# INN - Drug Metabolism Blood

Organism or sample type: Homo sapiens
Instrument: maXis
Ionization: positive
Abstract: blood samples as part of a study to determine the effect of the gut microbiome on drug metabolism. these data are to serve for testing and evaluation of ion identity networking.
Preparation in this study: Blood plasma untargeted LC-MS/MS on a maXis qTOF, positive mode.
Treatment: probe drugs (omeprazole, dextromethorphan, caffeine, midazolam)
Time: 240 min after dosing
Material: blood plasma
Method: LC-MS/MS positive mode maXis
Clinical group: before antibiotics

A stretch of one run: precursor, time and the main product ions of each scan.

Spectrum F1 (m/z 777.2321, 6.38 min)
158.9840 21
184.0777 68
223.0638 57
227.0219 24
266.9997 55
268.9951 26
281.0518 32
297.0849 23
299.0612 40
355.0669 98
356.0716 28
357.0724 39
371.0980 100
372.1064 41
373.0855 33
429.0930 44
448.1238 34
731.4995 28

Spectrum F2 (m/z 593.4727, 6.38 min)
143.0721 13
191.9301 12
197.0770 11
198.8438 10
213.0087 11
249.2302 12
281.0460 10
282.8372 10
310.3115 100
311.3171 21
324.1862 11
327.3362 18
339.2522 17
447.0024 11
454.3878 11
521.1008 11
571.9539 10
590.3934 10

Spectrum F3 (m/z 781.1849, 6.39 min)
86.0979 4
115.0858 5
124.0889 10
158.9619 5
184.0737 100
185.0764 5
223.0624 6
253.2121 4
356.0791 4
357.0647 6
361.0304 4
371.1022 6
372.0974 6
373.0997 7
403.7257 7
547.3741 4
779.6133 5
781.1860 92

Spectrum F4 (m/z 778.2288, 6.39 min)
184.0747 100
223.0620 19
283.0312 12
341.0244 12
355.0656 21
356.0819 26
359.0248 15
371.0988 34
372.1074 22
373.1064 14
376.4045 11
384.3221 11
418.7753 11
429.1005 14
438.8950 14
447.1164 15
742.1628 11
775.5420 16

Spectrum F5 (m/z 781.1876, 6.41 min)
117.0726 6
124.0876 7
156.9948 11
184.0728 100
206.8964 10
216.9211 6
223.0637 8
355.0701 10
356.0767 6
372.1101 12
438.2142 8
443.7921 8
455.7159 6
643.4257 6
721.4529 7
777.6052 8
779.2065 8
781.1897 90

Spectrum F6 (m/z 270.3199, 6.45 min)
132.9884 35
184.8837 45
228.1260 47
230.1402 100
254.2281 28

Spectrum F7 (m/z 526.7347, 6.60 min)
80.9470 11
82.9432 5
184.8920 7
188.9073 6
190.9033 100
191.9041 14
192.9014 5
196.8669 5
206.8988 3
208.9171 12
226.9526 4
284.8160 5
299.8682 5
358.8058 4
523.5968 10

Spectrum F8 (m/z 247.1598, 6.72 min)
80.9494 7
124.0866 100
125.0896 15
148.0874 8
189.1149 5
190.1171 3
206.1474 7
235.8972 9

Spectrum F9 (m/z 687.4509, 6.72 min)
132.9894 4
147.0632 5
191.9107 5
230.0083 5
296.9902 5
300.7998 5
308.9218 5
316.8520 5
332.7649 5
352.8031 7
357.8904 4
392.2391 5
398.0373 5
519.2570 6
521.9179 5
618.8666 4
647.2350 5
685.4370 100

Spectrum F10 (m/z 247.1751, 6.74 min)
107.9686 3
124.0865 100
125.0679 3
125.0889 16
148.0806 5
149.9619 3
189.1134 14
229.0598 4

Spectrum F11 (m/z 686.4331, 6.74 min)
80.9477 9
108.0867 12
158.9670 12
190.9030 16
261.9190 9
348.7791 12
353.1387 11
353.2662 21
355.2551 12
399.2645 9
415.7761 11
424.1745 10
458.7637 15
626.4164 11
630.2750 11
653.4749 10
683.4390 15
686.4419 100

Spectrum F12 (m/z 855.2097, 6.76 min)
216.9214 6
267.0034 8
283.0448 6
284.8051 6
297.0839 9
341.0065 8
355.0701 31
372.1010 15
373.0981 18
374.0914 9
375.0764 9
415.0421 7
429.0930 14
431.0877 8
446.1205 11
774.2012 6
797.5172 7
855.2068 100

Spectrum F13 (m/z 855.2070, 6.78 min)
297.0824 8
299.0616 11
300.0725 8
355.0742 23
356.0751 14
357.0759 18
358.0748 8
360.0277 7
371.1010 20
372.1055 14
373.1051 8
392.7944 10
400.9797 7
429.9259 7
446.1230 18
659.0336 8
818.2053 9
855.2068 100

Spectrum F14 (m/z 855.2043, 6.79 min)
80.9477 13
190.8996 9
281.0480 11
297.0876 13
327.8657 9
340.7949 11
355.0708 15
356.0797 16
356.9137 11
359.0271 11
372.1207 17
373.1094 17
446.1065 11
458.7936 9
514.6663 10
518.9930 16
851.6011 10
855.2075 100

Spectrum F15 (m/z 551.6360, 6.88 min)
80.9458 10
90.9762 6
158.9676 15
161.0077 7
216.9236 13
255.9810 6
256.8220 6
298.3463 15
299.3381 7
314.9373 7
318.9671 6
378.3952 5
381.2971 7
385.1826 6
417.8101 7
437.1904 7
549.0130 7
551.6321 100

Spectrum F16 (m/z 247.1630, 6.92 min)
80.9456 11
124.0863 100
125.0886 3
165.1158 4
189.1133 5
206.1408 5

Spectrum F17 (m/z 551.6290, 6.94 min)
93.9313 6
118.9610 6
177.0159 6
191.9787 7
196.8671 7
212.8147 9
216.9301 7
253.2847 7
298.3504 10
343.7565 7
344.8530 6
354.2714 8
422.9882 8
511.2845 8
527.1188 8
548.6370 7
549.2769 7
551.6331 100

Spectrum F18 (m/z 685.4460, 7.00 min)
80.9471 83
181.9471 55
216.9195 100
280.8967 100
284.8141 41
286.9131 37
298.8629 43
358.8132 37
378.7455 47
381.3082 42
381.9273 59
405.2115 38
429.0531 41
461.0496 80
462.9923 49
489.9019 39
571.0971 39
609.3906 37

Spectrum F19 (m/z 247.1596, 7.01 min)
80.9478 6
124.0862 100
125.0913 14
165.1175 12
190.1172 3
190.9013 3
207.1397 4

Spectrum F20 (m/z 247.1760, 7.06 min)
80.9469 4
124.0588 5
124.0869 100
125.0920 12
129.9418 3
148.0905 4
165.1148 7
206.1338 4

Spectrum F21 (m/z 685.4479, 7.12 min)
80.9453 6
130.1586 7
137.0579 9
278.1516 6
337.1335 7
366.9737 7
368.7944 6
381.8273 8
382.9270 8
394.7651 6
484.9481 6
517.0381 6
549.7459 8
550.9677 6
552.0381 6
623.4549 9
683.3753 10
685.4404 100

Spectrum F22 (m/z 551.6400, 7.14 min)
75.9235 9
142.9402 12
156.9939 8
172.8350 10
188.9548 7
208.8764 7
218.9285 11
259.1284 7
267.1498 9
278.9008 10
294.9724 8
296.8837 8
324.1664 9
493.4746 9
512.2773 8
513.8466 8
549.5143 9
551.6318 100

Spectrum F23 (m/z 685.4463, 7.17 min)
139.9718 5
158.9659 5
226.9405 6
251.1358 6
252.9661 6
264.9333 5
298.8015 4
325.1840 4
344.0006 4
355.0647 8
454.8740 4
504.6785 4
511.2269 4
521.2592 5
546.4930 5
667.5398 5
683.4806 4
685.4398 100

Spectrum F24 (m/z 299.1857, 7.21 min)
82.9428 6
90.9770 4
107.9633 3
155.9605 5
158.9661 4
175.0317 5
182.8981 5
208.8682 5
210.0253 4
253.1752 7
299.1845 100

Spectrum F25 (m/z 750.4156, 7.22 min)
156.0036 6
166.9208 7
226.9544 6
337.8713 7
347.1984 8
412.8527 16
443.8640 6
491.4036 6
612.9169 6
625.0500 8
630.8346 7
661.8206 7
684.4857 7
709.3773 100
710.3804 21
711.3835 28
712.3894 18
746.4775 6

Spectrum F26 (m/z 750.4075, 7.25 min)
80.9478 7
190.8805 7
197.0939 9
250.9055 9
353.8023 10
362.9320 7
371.9899 8
384.7349 10
413.8399 7
512.8897 9
578.4283 8
610.8764 11
693.3685 8
709.3809 100
710.3787 67
711.3834 40
712.3997 23
715.2459 9

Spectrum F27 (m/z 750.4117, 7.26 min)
175.0373 7
216.9257 18
309.9682 6
336.8225 6
346.9574 7
349.1866 6
412.8477 13
416.8838 7
447.1380 6
468.7740 7
636.1373 6
677.3187 6
695.3417 10
709.3741 100
710.3871 48
711.3873 52
712.3973 12
747.5455 12

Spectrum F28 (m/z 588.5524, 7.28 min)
107.9639 20
175.0005 16
190.9078 23
198.1323 16
203.9106 18
216.9271 31
249.8556 17
250.8574 17
256.8278 20
284.9073 20
297.8472 17
323.9637 22
361.8867 17
402.0058 18
414.7762 17
575.4514 19
585.4509 19
588.5557 100

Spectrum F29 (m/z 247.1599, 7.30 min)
80.9472 8
124.0863 100
125.0889 10
129.9419 4
148.0878 6
165.1135 4
206.1377 11
230.1392 4

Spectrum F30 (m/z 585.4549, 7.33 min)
90.9751 37
148.9268 31
162.0083 33
216.9294 35
235.9097 26
257.1180 26
268.1446 38
276.9847 32
298.1330 26
299.1456 100
380.9051 32
510.3584 28
551.7026 26
581.7404 26
582.2941 31
582.5414 26
582.6073 34
583.4191 26

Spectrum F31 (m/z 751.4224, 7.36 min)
164.0128 5
268.0246 4
315.0692 5
321.8221 4
347.1858 4
471.1421 4
492.1687 4
619.1033 4
631.4229 4
693.3505 18
694.3755 5
695.3394 7
697.3359 4
709.3804 100
710.3841 43
711.3799 58
712.3832 31
713.3848 5

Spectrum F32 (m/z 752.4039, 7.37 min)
164.0346 5
184.0733 5
331.1504 9
333.0728 5
448.7935 5
471.1556 7
547.3940 5
654.3171 5
677.3121 6
693.3447 16
695.3332 5
695.7992 5
696.3474 12
709.3069 5
709.3839 100
710.3831 59
711.3824 61
712.3939 15

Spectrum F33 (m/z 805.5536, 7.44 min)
146.9827 17
184.0739 100
219.0795 10
226.8885 11
226.9498 37
268.8448 10
314.2847 12
316.8568 11
354.9496 10
400.7964 11
416.8681 11
498.8940 13
583.7952 13
623.5096 12
625.5124 11
638.5637 12
746.4868 14
805.5482 10

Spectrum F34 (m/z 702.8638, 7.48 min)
90.9745 8
92.9784 8
128.9534 9
158.9664 14
184.0750 9
185.8916 8
213.0070 9
226.9513 100
237.2858 8
359.8893 9
362.9393 17
416.8770 10
420.8852 8
430.9153 42
498.8951 25
525.9063 10
671.0787 11
700.4093 16
